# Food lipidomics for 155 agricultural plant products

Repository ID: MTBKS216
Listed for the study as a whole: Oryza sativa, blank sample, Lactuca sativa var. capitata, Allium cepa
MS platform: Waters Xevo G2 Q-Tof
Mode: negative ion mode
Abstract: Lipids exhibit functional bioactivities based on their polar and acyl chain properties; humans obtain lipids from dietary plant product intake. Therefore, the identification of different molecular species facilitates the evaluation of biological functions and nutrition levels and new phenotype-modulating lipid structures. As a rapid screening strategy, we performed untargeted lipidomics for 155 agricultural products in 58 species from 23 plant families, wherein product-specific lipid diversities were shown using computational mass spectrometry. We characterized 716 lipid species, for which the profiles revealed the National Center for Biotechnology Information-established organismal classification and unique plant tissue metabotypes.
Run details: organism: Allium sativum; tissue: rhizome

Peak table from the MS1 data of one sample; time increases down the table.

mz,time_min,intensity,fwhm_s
255.815,0.16,1.3e2,1
148.053,0.17,1.2e2,2
206.976,0.18,2.3e2,2
295.040,0.18,2.0e2,3
214.886,0.18,1.9e2,5
182.919,0.18,3.6e2,1
170.882,0.18,1.6e2,1
149.915,0.18,1.6e2,2
210.951,0.19,3.7e2,3
106.042,0.19,2.0e2,1
123.052,0.19,1.3e2,2
162.840,0.20,3.9e2,3
197.810,0.20,3.0e2,2
191.853,0.20,2.0e2,2
195.807,0.20,1.9e2,2
134.866,0.20,4.3e2,6
195.911,0.20,2.3e2,1
162.837,0.21,2.4e2,2
341.050,0.21,1.6e2,3
665.212,0.22,4.8e2,4
426.124,0.22,3.5e2,3
144.884,0.22,3.3e2,4
134.034,0.22,2.6e2,5
121.042,0.24,1.1e2,5
216.883,0.25,4.6e2,3
827.267,0.25,4.6e2,4
112.984,0.25,3.8e2,4
549.161,0.25,3.3e2,3
173.009,0.25,3.1e2,5
100.932,0.25,1.5e2,6
130.087,0.26,3.0e2,2
146.964,0.26,2.5e2,5
166.047,0.26,2.4e2,3
460.165,0.27,4.8e2,3
243.058,0.27,4.8e2,2
107.024,0.27,2.3e2,5
119.033,0.27,2.0e2,4
202.074,0.27,1.7e2,4
143.032,0.27,1.2e2,4
431.137,0.28,5.0e2,4
181.074,0.28,4.1e2,4
131.041,0.28,3.6e2,4
115.006,0.28,3.1e2,5
158.977,0.28,2.8e2,4
214.882,0.28,1.9e2,5
144.878,0.29,4.5e2,4
115.002,0.29,2.5e2,3
214.889,0.29,2.4e2,4
446.156,0.29,2.0e2,4
161.042,0.29,1.5e2,4
330.118,0.29,4.5e2,5
426.129,0.29,3.2e2,3
517.194,0.29,2.2e2,3
515.221,0.29,2.1e2,4
204.081,0.30,2.2e2,5
107.027,0.30,1.4e2,3
174.015,0.30,1.2e2,4
178.975,0.31,3.3e2,5
566.161,0.31,2.4e2,3
312.119,0.32,3.1e2,1
210.943,0.32,2.4e2,2
539.151,0.32,3.7e2,4
383.032,0.32,1.2e2,2
180.838,0.33,4.7e2,3
206.973,0.33,4.6e2,3
140.998,0.33,2.9e2,5
121.042,0.33,2.6e2,3
142.881,0.33,1.5e2,3
132.865,0.33,1.2e2,3
128.037,0.34,4.2e2,3
210.949,0.34,3.9e2,4
382.028,0.35,4.9e2,5
160.841,0.36,4.6e2,2
178.032,0.36,3.2e2,4
137.010,0.36,2.0e2,3
107.022,0.36,5.0e2,1
219.847,0.36,4.4e2,2
191.018,0.36,3.2e2,2
195.814,0.36,3.2e2,2
142.040,0.36,1.3e2,2
123.056,0.37,3.4e2,3
146.934,0.37,1.5e2,2
102.945,0.37,1.7e2,2
322.708,0.38,1.2e2,3
189.859,0.38,4.0e2,2
298.998,0.38,2.5e2,2
143.863,0.39,3.4e2,3
219.843,0.39,3.1e2,3
320.711,0.39,1.9e2,2
142.886,0.39,1.5e2,2
121.036,0.39,1.6e2,2
324.715,0.39,1.1e2,2
271.079,0.39,9.8e1,2
180.925,0.40,4.4e2,1
144.880,0.40,2.2e2,2
189.865,0.40,1.7e2,2
197.891,0.40,1.5e2,2
206.970,0.41,4.6e2,2
256.959,0.41,3.1e2,3
289.082,0.41,3.0e2,3
182.920,0.41,4.6e2,2
141.866,0.41,2.3e2,3
190.926,0.41,1.7e2,3
171.077,0.41,1.4e2,2
107.025,0.41,2.4e2,3
102.949,0.41,1.8e2,3
136.862,0.42,3.8e2,1
162.832,0.42,3.4e2,2
160.847,0.42,2.3e2,2
168.907,0.43,1.1e2,3
102.946,0.43,3.1e2,2
134.864,0.44,4.3e2,1
168.884,0.44,3.2e2,2
221.841,0.44,2.7e2,2
299.003,0.44,1.6e2,3
256.948,0.44,1.3e2,3
341.049,0.44,1.7e2,2
143.866,0.44,1.4e2,1
219.847,0.45,3.8e2,3
170.886,0.45,1.5e2,2
322.714,0.45,2.0e2,2
161.008,0.45,1.9e2,3
142.881,0.45,1.5e2,3
146.936,0.46,1.2e2,3
121.045,0.46,1.1e2,2
127.021,0.46,1.0e2,3
149.913,0.46,3.1e2,2
134.035,0.46,2.0e2,3
143.864,0.46,2.5e2,1
252.998,0.46,1.7e2,5
195.810,0.47,2.4e2,2
255.822,0.48,2.5e2,2
223.839,0.48,1.1e2,2
197.810,0.49,4.1e2,1
276.736,0.49,1.5e2,2
178.972,0.49,1.4e2,2
191.859,0.49,1.5e2,1
162.835,0.49,4.8e2,3
206.973,0.49,2.9e2,1
220.846,0.50,1.1e2,3
141.866,0.51,3.2e2,3
322.713,0.51,2.1e2,3
195.902,0.52,3.3e2,2
178.978,0.52,3.3e2,6
130.042,0.52,2.0e2,1
162.981,0.52,1.6e2,3
109.039,0.53,3.9e2,2
102.949,0.54,1.5e2,2
195.805,0.54,1.0e2,1
195.910,0.54,1.3e2,2
182.840,0.54,1.0e2,1
134.035,0.56,2.2e2,2
160.843,0.56,3.8e2,4
142.886,0.56,1.1e2,2
122.891,0.56,2.6e2,3
206.970,0.57,4.2e2,1
144.885,0.57,1.4e2,2
121.040,0.57,3.3e2,2
197.813,0.57,3.1e2,2
210.952,0.58,3.0e2,1
141.868,0.58,3.0e2,3
239.068,0.59,1.2e2,3
210.947,0.60,4.0e2,3
109.042,0.60,3.2e2,1
261.892,0.61,2.9e2,2
318.718,0.61,1.8e2,2
143.866,0.61,3.4e2,1
197.808,0.62,3.6e2,2
214.880,0.62,3.5e2,1
144.881,0.62,2.2e2,2
191.017,0.62,1.7e2,2
109.037,0.62,2.2e2,2
132.867,0.63,3.5e2,2
182.953,0.63,2.0e2,2
178.977,0.63,1.9e2,1
255.824,0.63,2.0e2,2
252.997,0.63,1.6e2,2
168.888,0.64,4.2e2,5
130.039,0.64,1.0e2,3
141.870,0.64,2.9e2,2
256.954,0.64,1.3e2,2
320.711,0.64,2.8e2,1
136.862,0.65,1.8e2,6
134.864,0.66,4.0e2,2
195.907,0.66,1.2e2,2
125.874,0.66,1.1e2,2
107.024,0.66,3.5e2,1
341.049,0.66,2.2e2,2
142.883,0.66,1.6e2,3
178.982,0.66,1.6e2,3
136.054,0.66,1.3e2,4
134.867,0.66,3.3e2,6
178.975,0.66,2.3e2,2
199.803,0.67,2.5e2,2
170.886,0.67,1.6e2,3
315.048,0.67,1.0e2,2
195.902,0.68,9.9e1,2
134.986,0.68,1.4e2,1
119.026,0.68,1.2e2,4
320.718,0.69,4.7e2,2
